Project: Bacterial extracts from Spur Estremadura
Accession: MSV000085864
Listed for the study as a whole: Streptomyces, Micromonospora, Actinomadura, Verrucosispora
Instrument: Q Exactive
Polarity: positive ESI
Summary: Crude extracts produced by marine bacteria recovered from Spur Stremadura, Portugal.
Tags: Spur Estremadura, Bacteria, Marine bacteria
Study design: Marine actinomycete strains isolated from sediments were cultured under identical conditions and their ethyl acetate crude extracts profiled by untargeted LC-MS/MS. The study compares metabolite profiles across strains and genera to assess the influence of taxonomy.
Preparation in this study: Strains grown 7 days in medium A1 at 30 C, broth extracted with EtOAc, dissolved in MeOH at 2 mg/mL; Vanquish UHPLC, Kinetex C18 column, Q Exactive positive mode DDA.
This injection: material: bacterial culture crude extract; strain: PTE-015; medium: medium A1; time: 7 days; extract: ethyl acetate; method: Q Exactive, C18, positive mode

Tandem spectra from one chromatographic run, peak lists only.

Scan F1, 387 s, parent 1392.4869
mz_values: [149.023, 193.049, 89.060, 281.102, 237.076, 133.086, 473.144, 263.090, 325.127, 517.169, 175.039]
intensity_values: [999, 824, 497, 352, 256, 187, 104, 53, 44, 43, 40]

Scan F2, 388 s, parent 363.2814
mz_values: [346.255, 233.190, 114.072, 149.096, 220.114, 163.111, 177.127, 135.080, 234.193, 121.065]
intensity_values: [999, 987, 307, 267, 166, 159, 86, 47, 43, 42]

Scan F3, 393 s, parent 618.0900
mz_values: [139.015, 98.985, 215.023, 217.020, 291.031, 293.028, 174.992]
intensity_values: [999, 227, 176, 55, 50, 50, 45]

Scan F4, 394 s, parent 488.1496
mz_values: [135.057, 98.985, 139.015, 174.992, 251.000, 443.091, 193.099, 215.023, 77.016, 291.031, 309.041, 349.074]
intensity_values: [999, 967, 559, 394, 347, 303, 281, 173, 143, 67, 47, 43]

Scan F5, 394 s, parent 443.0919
mz_values: [98.985, 135.057, 139.015, 174.992, 77.016, 251.000, 215.023, 161.096, 348.254, 175.112, 193.099]
intensity_values: [999, 460, 412, 292, 137, 125, 84, 52, 50, 49, 46]

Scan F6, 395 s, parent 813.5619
mz_values: [392.279, 624.462, 175.112, 161.096, 189.127, 434.290, 146.081, 245.190, 147.080, 477.372, 203.143, 87.045]
intensity_values: [999, 619, 366, 335, 171, 149, 134, 129, 112, 100, 50, 45]

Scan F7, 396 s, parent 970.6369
mz_values: [592.436, 434.290, 87.045, 161.096, 175.112, 189.127, 348.253, 346.237, 147.080, 281.153, 245.190, 407.294, 491.387, 421.309, 247.206, 295.169, 85.102, 365.248]
intensity_values: [999, 745, 346, 270, 242, 126, 93, 92, 91, 91, 88, 85, 80, 62, 59, 53, 47, 41]

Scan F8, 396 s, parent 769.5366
mz_values: [580.435, 348.253, 161.096, 175.112, 330.242, 434.289, 189.127, 245.190, 147.080, 203.143]
intensity_values: [999, 914, 497, 449, 286, 217, 213, 189, 107, 48]

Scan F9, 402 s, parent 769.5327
mz_values: [580.436, 348.253, 161.096, 175.112, 330.242, 189.127, 434.290, 245.190, 147.080, 358.254, 203.143, 87.045]
intensity_values: [999, 867, 432, 330, 271, 226, 220, 190, 126, 103, 54, 49]

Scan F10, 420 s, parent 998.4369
mz_values: [227.083, 135.080, 511.224, 107.049, 795.363, 325.178, 173.096]
intensity_values: [999, 957, 229, 135, 84, 76, 67]

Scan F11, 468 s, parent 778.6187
mz_values: [149.023, 129.055, 147.065, 111.044, 101.060, 259.190, 167.034, 371.315, 241.179, 279.159]
intensity_values: [999, 918, 673, 484, 249, 193, 179, 150, 97, 46]

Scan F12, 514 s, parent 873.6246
mz_values: [455.313, 441.297, 100.076]
intensity_values: [999, 990, 101]

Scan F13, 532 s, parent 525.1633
mz_values: [467.205, 355.079, 276.217, 198.965, 311.088, 218.175, 242.955, 142.123, 334.257]
intensity_values: [999, 222, 180, 166, 110, 99, 69, 61, 55]

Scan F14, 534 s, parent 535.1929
mz_values: [467.205, 355.080, 198.965, 311.090, 242.954]
intensity_values: [999, 215, 177, 122, 70]

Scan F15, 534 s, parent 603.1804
mz_values: [467.205, 355.080, 414.261, 198.965, 311.090, 242.954, 456.273, 100.076]
intensity_values: [999, 220, 192, 166, 130, 97, 56, 47]

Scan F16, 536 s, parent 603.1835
mz_values: [467.205, 355.079, 414.262, 198.965, 311.089, 456.271, 242.953, 100.076]
intensity_values: [999, 209, 203, 188, 115, 77, 74, 50]

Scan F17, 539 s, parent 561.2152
mz_values: [228.931, 169.975, 251.947, 295.936, 313.947, 192.965, 426.071, 187.985, 146.959, 414.261, 159.031, 341.056, 364.072, 408.063, 290.931, 403.055, 164.969, 231.975, 169.052, 115.964, 102.969, 210.920]
intensity_values: [999, 503, 340, 302, 274, 224, 223, 210, 205, 199, 179, 177, 170, 143, 143, 129, 129, 129, 120, 113, 112, 97]

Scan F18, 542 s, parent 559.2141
mz_values: [280.099, 257.083, 113.964, 167.974, 187.946, 239.073, 362.071, 144.958, 293.937, 162.968, 205.957, 296.094, 90.948, 406.061, 182.941, 237.058, 298.110, 518.185, 401.055, 249.947, 183.969, 131.974]
intensity_values: [999, 864, 753, 699, 686, 576, 567, 428, 393, 357, 335, 324, 322, 298, 254, 228, 213, 207, 192, 192, 192, 184]

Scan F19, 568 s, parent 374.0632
mz_values: [98.985, 174.992, 305.731, 305.765, 176.989, 252.998, 90.977, 305.693, 177.166, 105.032, 327.865]
intensity_values: [999, 202, 163, 147, 145, 135, 134, 85, 52, 50, 45]

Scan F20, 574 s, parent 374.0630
mz_values: [98.985, 174.992, 252.997, 90.977, 329.005, 176.989, 327.870]
intensity_values: [999, 203, 150, 117, 113, 100, 65]

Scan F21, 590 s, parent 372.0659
mz_values: [98.985, 174.992, 251.000, 305.779, 305.742, 258.895, 327.008, 129.055, 147.065, 305.691, 148.068, 325.874, 101.060, 90.977, 305.806, 111.044]
intensity_values: [999, 282, 200, 170, 125, 78, 69, 68, 58, 53, 52, 51, 47, 46, 44, 43]

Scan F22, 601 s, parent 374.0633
mz_values: [98.985, 174.992, 252.997, 176.989, 90.977, 329.006, 251.000, 314.334, 283.136, 209.870]
intensity_values: [999, 324, 179, 147, 136, 108, 72, 50, 44, 43]

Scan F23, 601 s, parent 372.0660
mz_values: [98.985, 174.992, 250.999, 305.756, 305.793, 327.008, 90.977, 305.713, 129.055, 111.044, 188.077]
intensity_values: [999, 371, 210, 156, 135, 66, 62, 53, 49, 47, 45]

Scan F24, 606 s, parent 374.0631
mz_values: [98.985, 174.991, 90.977, 252.998, 329.005, 176.989, 251.001, 349.282, 109.985, 327.870, 365.736, 154.886, 277.892]
intensity_values: [999, 260, 141, 128, 99, 83, 56, 49, 48, 48, 45, 42, 42]

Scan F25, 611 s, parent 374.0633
mz_values: [98.985, 174.992, 252.997, 329.004, 176.990, 90.977, 327.870, 251.000, 338.854, 195.815, 136.974, 129.138]
intensity_values: [999, 250, 148, 95, 93, 85, 63, 57, 47, 44, 43, 42]

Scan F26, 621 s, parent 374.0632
mz_values: [98.985, 174.992, 252.997, 90.977, 176.989, 251.000, 260.889, 105.052, 329.006]
intensity_values: [999, 232, 150, 112, 95, 55, 55, 42, 41]

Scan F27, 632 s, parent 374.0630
mz_values: [98.985, 174.992, 252.997, 176.989, 90.977, 329.006, 222.960, 332.093, 322.762]
intensity_values: [999, 222, 171, 129, 96, 87, 55, 54, 47]

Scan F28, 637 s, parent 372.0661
mz_values: [98.985, 174.992, 305.787, 250.999, 305.746, 327.007, 305.818, 325.877, 147.065, 90.977, 112.047, 129.055]
intensity_values: [999, 341, 248, 228, 141, 129, 112, 98, 71, 61, 59, 54]

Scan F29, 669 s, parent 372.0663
mz_values: [98.985, 174.992, 305.788, 251.000, 305.825, 90.977, 305.729, 325.874, 305.852, 129.054, 327.011, 181.183, 146.974, 369.314, 187.913]
intensity_values: [999, 417, 263, 244, 217, 116, 103, 97, 85, 75, 72, 67, 64, 63, 59]

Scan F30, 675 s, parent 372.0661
mz_values: [98.985, 174.992, 250.999, 305.790, 305.738, 305.823, 327.009, 90.977, 130.058, 129.055, 369.272]
intensity_values: [999, 344, 245, 225, 174, 157, 95, 60, 56, 55, 55]

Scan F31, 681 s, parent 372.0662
mz_values: [98.985, 174.992, 250.999, 305.781, 305.733, 327.009, 129.055, 305.812, 90.977, 365.363, 250.976, 357.846, 101.060]
intensity_values: [999, 430, 285, 244, 207, 130, 122, 95, 76, 69, 59, 58, 54]

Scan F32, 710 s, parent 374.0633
mz_values: [98.985, 174.992, 90.977, 252.996, 176.990, 94.992]
intensity_values: [999, 297, 238, 196, 166, 58]

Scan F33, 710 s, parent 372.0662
mz_values: [98.985, 174.992, 251.000, 325.873, 147.066, 111.045, 90.977, 83.939]
intensity_values: [999, 427, 212, 89, 67, 55, 52, 44]

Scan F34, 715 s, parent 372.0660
mz_values: [98.985, 174.992, 251.000, 305.786, 305.749, 327.009, 90.977, 305.690, 325.873, 112.047, 107.913]
intensity_values: [999, 421, 267, 259, 248, 96, 84, 77, 70, 55, 53]
